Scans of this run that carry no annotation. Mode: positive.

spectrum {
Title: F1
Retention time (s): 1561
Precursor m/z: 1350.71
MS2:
1286.74: 4%
1290.62: 4%
1318.67: 100%
1319.70: 38%
1322.65: 20%
1323.61: 4%
1350.67: 27%
}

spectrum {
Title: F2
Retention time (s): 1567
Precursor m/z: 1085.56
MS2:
761.33: 5%
874.28: 5%
972.46: 3%
1011.50: 5%
1041.48: 100%
1055.50: 18%
1057.46: 7%
1067.45: 19%
1085.46: 34%
}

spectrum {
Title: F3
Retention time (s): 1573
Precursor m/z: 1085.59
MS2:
761.39: 7%
874.29: 6%
1011.53: 6%
1041.48: 100%
1055.52: 18%
1057.42: 8%
1067.45: 20%
1085.46: 45%
}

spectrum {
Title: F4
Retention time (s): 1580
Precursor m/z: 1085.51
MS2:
761.31: 5%
874.33: 5%
1011.41: 5%
1041.49: 100%
1055.45: 20%
1057.42: 5%
1067.50: 19%
1085.45: 30%
}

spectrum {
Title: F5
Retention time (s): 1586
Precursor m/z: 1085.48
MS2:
761.27: 5%
874.24: 4%
972.42: 4%
1011.50: 6%
1041.47: 100%
1055.48: 19%
1057.50: 7%
1067.45: 17%
1085.45: 35%
}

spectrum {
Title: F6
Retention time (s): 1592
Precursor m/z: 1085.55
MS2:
761.35: 5%
874.25: 4%
972.41: 4%
1011.57: 7%
1041.47: 100%
1055.49: 18%
1057.48: 8%
1067.45: 20%
1085.43: 32%
}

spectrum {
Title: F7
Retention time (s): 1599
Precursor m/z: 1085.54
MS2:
761.36: 4%
874.33: 3%
972.39: 3%
1011.52: 5%
1041.45: 100%
1055.47: 15%
1057.42: 6%
1067.44: 20%
1085.46: 36%
}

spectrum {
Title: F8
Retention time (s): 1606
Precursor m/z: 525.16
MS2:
233.07: 100%
292.77: 15%
318.80: 6%
455.80: 3%
}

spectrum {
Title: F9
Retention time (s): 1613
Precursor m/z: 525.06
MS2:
233.08: 100%
292.82: 11%
318.67: 5%
506.25: 4%
523.51: 26%
}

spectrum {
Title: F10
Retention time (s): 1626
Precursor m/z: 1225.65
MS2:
1153.57: 5%
1161.47: 4%
1165.64: 10%
1181.61: 3%
1193.60: 100%
1197.59: 34%
1225.59: 57%
}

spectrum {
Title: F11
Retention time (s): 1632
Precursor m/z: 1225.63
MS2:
1153.61: 7%
1165.64: 14%
1181.60: 3%
1193.60: 100%
1197.58: 29%
1225.56: 61%
}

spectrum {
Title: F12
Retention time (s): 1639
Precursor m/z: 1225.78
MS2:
1153.65: 8%
1165.66: 13%
1181.68: 3%
1193.60: 100%
1194.64: 6%
1197.62: 29%
1225.56: 76%
}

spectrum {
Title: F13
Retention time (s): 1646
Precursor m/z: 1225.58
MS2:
1153.58: 6%
1161.59: 4%
1165.56: 10%
1181.71: 3%
1192.67: 4%
1193.59: 100%
1197.57: 29%
1225.58: 58%
}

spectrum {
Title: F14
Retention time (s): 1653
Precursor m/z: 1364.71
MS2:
1300.70: 5%
1304.68: 6%
1332.73: 100%
1333.68: 30%
1336.65: 18%
1337.64: 7%
1364.66: 30%
}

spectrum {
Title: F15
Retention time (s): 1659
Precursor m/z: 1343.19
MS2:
392.84: 17%
630.02: 9%
707.11: 34%
732.08: 19%
743.17: 15%
805.00: 11%
856.13: 43%
888.10: 33%
917.18: 13%
918.14: 11%
1033.39: 17%
1129.23: 18%
1161.32: 28%
1278.27: 45%
1298.62: 10%
1310.38: 100%
1325.36: 12%
1343.59: 36%
}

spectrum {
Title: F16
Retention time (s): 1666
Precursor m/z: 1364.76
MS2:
1300.74: 4%
1304.58: 5%
1332.73: 100%
1333.71: 38%
1336.68: 18%
1337.73: 10%
1364.63: 35%
}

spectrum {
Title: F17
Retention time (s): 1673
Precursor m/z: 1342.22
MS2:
822.95: 23%
880.54: 26%
1000.04: 30%
1014.99: 38%
1129.35: 32%
1130.41: 68%
1159.59: 25%
1162.02: 48%
1198.11: 18%
1231.57: 14%
1269.62: 12%
1284.24: 27%
1295.71: 15%
1297.75: 14%
1298.38: 21%
1310.59: 78%
1323.20: 40%
1342.36: 100%
}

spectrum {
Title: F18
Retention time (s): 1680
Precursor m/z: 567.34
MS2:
421.31: 1%
422.34: 1%
449.39: 1%
450.28: 1%
479.31: 1%
493.20: 1%
494.23: 2%
495.21: 1%
565.68: 1%
567.26: 100%
}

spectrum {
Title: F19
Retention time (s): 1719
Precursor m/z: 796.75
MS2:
227.09: 12%
287.17: 4%
338.90: 5%
358.99: 15%
402.76: 5%
456.03: 5%
494.87: 9%
621.25: 19%
669.45: 10%
683.40: 8%
721.95: 6%
732.37: 4%
736.04: 8%
740.63: 7%
761.43: 7%
765.34: 12%
779.18: 13%
796.38: 100%
}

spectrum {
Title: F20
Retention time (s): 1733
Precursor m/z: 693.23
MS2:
533.18: 2%
534.20: 1%
554.28: 3%
555.23: 4%
556.30: 1%
561.09: 1%
562.12: 1%
580.19: 2%
583.24: 1%
605.26: 2%
606.17: 3%
612.10: 1%
619.12: 1%
620.07: 1%
665.09: 5%
666.14: 4%
681.25: 1%
693.16: 100%
}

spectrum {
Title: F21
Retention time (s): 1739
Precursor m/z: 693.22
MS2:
533.21: 2%
534.20: 1%
554.21: 4%
555.17: 2%
556.28: 1%
561.26: 2%
562.19: 2%
580.03: 2%
581.23: 1%
583.15: 1%
588.21: 1%
606.03: 2%
619.14: 2%
620.06: 1%
621.11: 1%
665.20: 6%
666.18: 3%
693.16: 100%
}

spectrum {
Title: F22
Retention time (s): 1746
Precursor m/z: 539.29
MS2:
449.20: 3%
507.20: 100%
508.18: 41%
539.23: 53%
}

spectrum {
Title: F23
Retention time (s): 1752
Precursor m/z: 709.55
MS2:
667.51: 12%
668.52: 5%
709.52: 100%
}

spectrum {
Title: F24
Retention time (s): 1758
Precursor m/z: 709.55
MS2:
667.51: 14%
668.58: 4%
709.51: 100%
}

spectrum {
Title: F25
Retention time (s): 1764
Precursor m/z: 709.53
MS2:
667.51: 13%
668.55: 5%
709.49: 100%
}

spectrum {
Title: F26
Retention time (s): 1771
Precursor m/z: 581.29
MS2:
421.29: 1%
422.30: 1%
449.20: 2%
450.39: 1%
451.45: 1%
494.43: 1%
507.26: 1%
508.22: 2%
553.29: 3%
554.37: 1%
581.22: 100%
}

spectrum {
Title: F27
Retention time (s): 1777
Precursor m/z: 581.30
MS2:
421.22: 1%
422.29: 1%
450.29: 2%
494.12: 2%
507.16: 1%
508.11: 2%
553.20: 4%
554.15: 1%
581.24: 100%
}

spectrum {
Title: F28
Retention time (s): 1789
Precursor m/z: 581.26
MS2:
421.35: 1%
422.23: 1%
449.20: 1%
450.24: 1%
476.14: 1%
493.92: 1%
507.33: 1%
508.19: 1%
509.27: 1%
553.34: 2%
554.19: 1%
581.22: 100%
}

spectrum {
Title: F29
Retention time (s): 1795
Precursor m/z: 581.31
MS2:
421.32: 1%
422.31: 1%
449.32: 2%
450.30: 2%
494.20: 1%
507.17: 1%
508.15: 1%
553.22: 3%
554.18: 1%
581.25: 100%
}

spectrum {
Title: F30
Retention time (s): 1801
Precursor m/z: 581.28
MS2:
421.30: 2%
422.26: 2%
449.26: 3%
450.34: 2%
493.19: 1%
494.11: 1%
495.27: 1%
507.27: 1%
508.33: 1%
509.47: 1%
553.23: 2%
554.20: 1%
563.23: 1%
581.25: 100%
}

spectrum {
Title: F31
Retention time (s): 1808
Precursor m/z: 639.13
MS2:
521.15: 21%
537.27: 20%
538.16: 100%
547.12: 4%
565.13: 49%
566.16: 11%
593.11: 5%
595.11: 60%
611.04: 4%
621.05: 56%
639.11: 7%
}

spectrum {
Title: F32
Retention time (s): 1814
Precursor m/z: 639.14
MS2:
493.19: 3%
521.15: 22%
537.30: 11%
538.15: 100%
547.13: 4%
551.19: 4%
552.20: 12%
565.16: 45%
566.11: 16%
579.04: 3%
593.09: 4%
595.10: 64%
607.01: 3%
611.12: 7%
621.04: 67%
639.12: 5%
}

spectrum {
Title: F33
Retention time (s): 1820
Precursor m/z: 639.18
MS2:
503.38: 5%
521.17: 22%
537.24: 22%
538.13: 100%
547.25: 7%
551.34: 8%
552.16: 24%
565.16: 37%
566.10: 17%
579.07: 9%
593.11: 4%
595.14: 62%
607.09: 6%
611.15: 5%
621.11: 61%
639.33: 5%
}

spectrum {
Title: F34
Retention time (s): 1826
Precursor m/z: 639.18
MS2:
521.13: 18%
537.31: 14%
538.13: 100%
547.11: 8%
551.22: 6%
552.14: 24%
565.13: 34%
566.10: 17%
579.11: 11%
593.02: 7%
595.11: 64%
607.06: 5%
611.16: 7%
621.08: 55%
639.15: 11%
}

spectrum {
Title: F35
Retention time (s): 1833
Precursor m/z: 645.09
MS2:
509.17: 4%
534.21: 5%
537.23: 26%
565.23: 8%
566.25: 3%
613.02: 100%
617.10: 8%
645.09: 62%
}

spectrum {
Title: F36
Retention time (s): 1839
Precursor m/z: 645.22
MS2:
508.12: 4%
509.20: 6%
534.16: 4%
537.21: 28%
565.20: 18%
566.21: 13%
572.12: 5%
612.98: 100%
627.02: 5%
645.12: 88%
}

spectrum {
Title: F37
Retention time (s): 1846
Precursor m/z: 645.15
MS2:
508.03: 3%
537.22: 37%
550.45: 4%
551.42: 8%
554.99: 15%
565.19: 14%
566.23: 15%
572.09: 5%
581.12: 3%
583.02: 10%
598.98: 4%
601.11: 57%
613.01: 39%
617.14: 5%
618.06: 3%
620.61: 2%
627.02: 66%
645.08: 100%
}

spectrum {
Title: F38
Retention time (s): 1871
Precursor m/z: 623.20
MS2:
531.16: 25%
559.14: 9%
591.10: 13%
605.04: 100%
}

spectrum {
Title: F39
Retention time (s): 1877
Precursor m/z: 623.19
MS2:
531.23: 32%
550.22: 4%
559.14: 8%
577.13: 3%
591.10: 15%
605.08: 100%
623.18: 7%
}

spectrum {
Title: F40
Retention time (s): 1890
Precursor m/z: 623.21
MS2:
503.15: 1%
531.27: 1%
533.26: 21%
536.21: 23%
549.30: 6%
550.15: 25%
551.22: 2%
577.15: 9%
579.20: 28%
595.24: 8%
605.17: 32%
623.13: 100%
}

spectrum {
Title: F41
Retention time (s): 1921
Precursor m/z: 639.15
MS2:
535.22: 29%
551.27: 5%
552.17: 60%
561.09: 5%
579.14: 22%
580.13: 5%
593.07: 6%
595.12: 41%
606.07: 10%
607.02: 8%
621.09: 100%
639.15: 9%
}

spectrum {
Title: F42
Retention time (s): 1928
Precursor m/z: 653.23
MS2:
521.23: 8%
547.21: 7%
565.18: 28%
579.98: 41%
621.04: 100%
653.20: 4%
}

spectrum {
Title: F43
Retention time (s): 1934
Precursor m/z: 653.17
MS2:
521.21: 11%
547.21: 6%
565.17: 23%
580.04: 41%
621.04: 100%
}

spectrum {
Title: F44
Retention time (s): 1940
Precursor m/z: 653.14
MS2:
521.26: 5%
547.14: 7%
551.23: 11%
552.23: 4%
565.14: 24%
579.23: 3%
580.05: 39%
608.12: 4%
620.45: 4%
621.10: 100%
}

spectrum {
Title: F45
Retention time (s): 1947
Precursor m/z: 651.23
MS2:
531.21: 13%
533.24: 6%
550.15: 27%
559.12: 5%
577.19: 4%
578.11: 5%
579.19: 3%
605.04: 100%
607.13: 11%
}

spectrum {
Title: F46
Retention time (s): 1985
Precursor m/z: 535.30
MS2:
462.09: 1%
507.21: 10%
508.14: 4%
517.31: 2%
533.64: 1%
535.19: 100%
}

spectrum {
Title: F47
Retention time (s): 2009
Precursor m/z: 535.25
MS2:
434.84: 1%
447.25: 1%
461.37: 1%
462.19: 1%
507.19: 10%
508.16: 2%
517.30: 1%
535.20: 100%
}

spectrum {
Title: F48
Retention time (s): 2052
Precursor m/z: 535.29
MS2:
435.27: 1%
447.29: 1%
461.51: 1%
462.32: 1%
463.20: 1%
506.27: 1%
507.21: 9%
508.24: 3%
517.14: 1%
535.23: 100%
}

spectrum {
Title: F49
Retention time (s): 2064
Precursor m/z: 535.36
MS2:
448.23: 1%
461.13: 1%
462.38: 1%
506.24: 1%
507.23: 8%
508.21: 4%
517.10: 1%
518.06: 1%
535.21: 100%
}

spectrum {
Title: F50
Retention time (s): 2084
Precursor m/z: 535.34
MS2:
462.10: 2%
463.10: 1%
507.24: 6%
508.28: 4%
517.16: 1%
535.22: 100%
}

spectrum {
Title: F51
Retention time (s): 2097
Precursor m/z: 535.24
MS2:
447.08: 1%
448.11: 1%
449.19: 1%
461.32: 1%
462.26: 1%
463.11: 1%
507.15: 8%
508.21: 4%
517.16: 1%
535.22: 100%
}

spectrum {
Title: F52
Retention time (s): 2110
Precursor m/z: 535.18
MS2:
310.86: 1%
447.28: 1%
448.49: 1%
461.39: 2%
462.35: 1%
463.20: 2%
489.15: 1%
504.08: 1%
507.19: 10%
508.18: 4%
517.23: 1%
535.22: 100%
}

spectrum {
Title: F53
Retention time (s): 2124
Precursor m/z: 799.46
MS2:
497.23: 10%
498.27: 1%
543.24: 2%
799.38: 100%
}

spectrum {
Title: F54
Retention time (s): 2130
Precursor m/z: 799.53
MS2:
497.26: 16%
498.27: 1%
543.32: 3%
799.42: 100%
}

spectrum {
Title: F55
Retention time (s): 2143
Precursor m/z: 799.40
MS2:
497.25: 13%
543.18: 2%
799.42: 100%
}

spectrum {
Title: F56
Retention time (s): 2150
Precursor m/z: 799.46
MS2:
497.29: 11%
498.19: 1%
537.95: 1%
543.28: 2%
799.43: 100%
}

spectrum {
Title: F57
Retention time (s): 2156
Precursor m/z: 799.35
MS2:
497.21: 11%
498.32: 1%
543.22: 3%
799.35: 100%
}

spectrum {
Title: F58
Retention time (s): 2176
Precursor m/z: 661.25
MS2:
421.31: 1%
449.04: 1%
492.22: 1%
506.14: 1%
507.24: 2%
533.17: 1%
561.39: 1%
574.15: 3%
579.22: 3%
580.20: 18%
581.20: 4%
587.18: 2%
588.08: 2%
632.29: 3%
633.12: 11%
634.18: 5%
643.18: 1%
661.13: 100%
}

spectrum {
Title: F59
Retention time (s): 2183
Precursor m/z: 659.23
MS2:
421.22: 1%
506.46: 2%
507.27: 1%
533.21: 1%
572.14: 4%
573.17: 1%
576.93: 1%
579.19: 5%
580.14: 13%
581.20: 5%
585.14: 3%
586.05: 1%
613.09: 1%
630.54: 1%
631.16: 12%
632.02: 4%
640.99: 1%
659.15: 100%
}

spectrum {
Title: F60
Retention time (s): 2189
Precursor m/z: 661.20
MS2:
421.21: 1%
493.40: 1%
506.30: 1%
507.34: 1%
508.23: 1%
533.07: 1%
535.41: 1%
574.12: 2%
579.11: 3%
580.18: 12%
581.20: 9%
582.30: 2%
587.07: 2%
632.26: 1%
633.10: 15%
634.08: 5%
643.09: 1%
661.14: 100%
}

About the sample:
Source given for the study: six distinct collections of cyanobacteria
Instrument: LCQ Classic
Preparation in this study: Cyanobacterial extracts fractionated into nine fractions by polarity; LC-MS/MS on an LCQ Classic.
Fraction: I
Study: Molecular networking as a dereplication strategy-Figure 3
MassIVE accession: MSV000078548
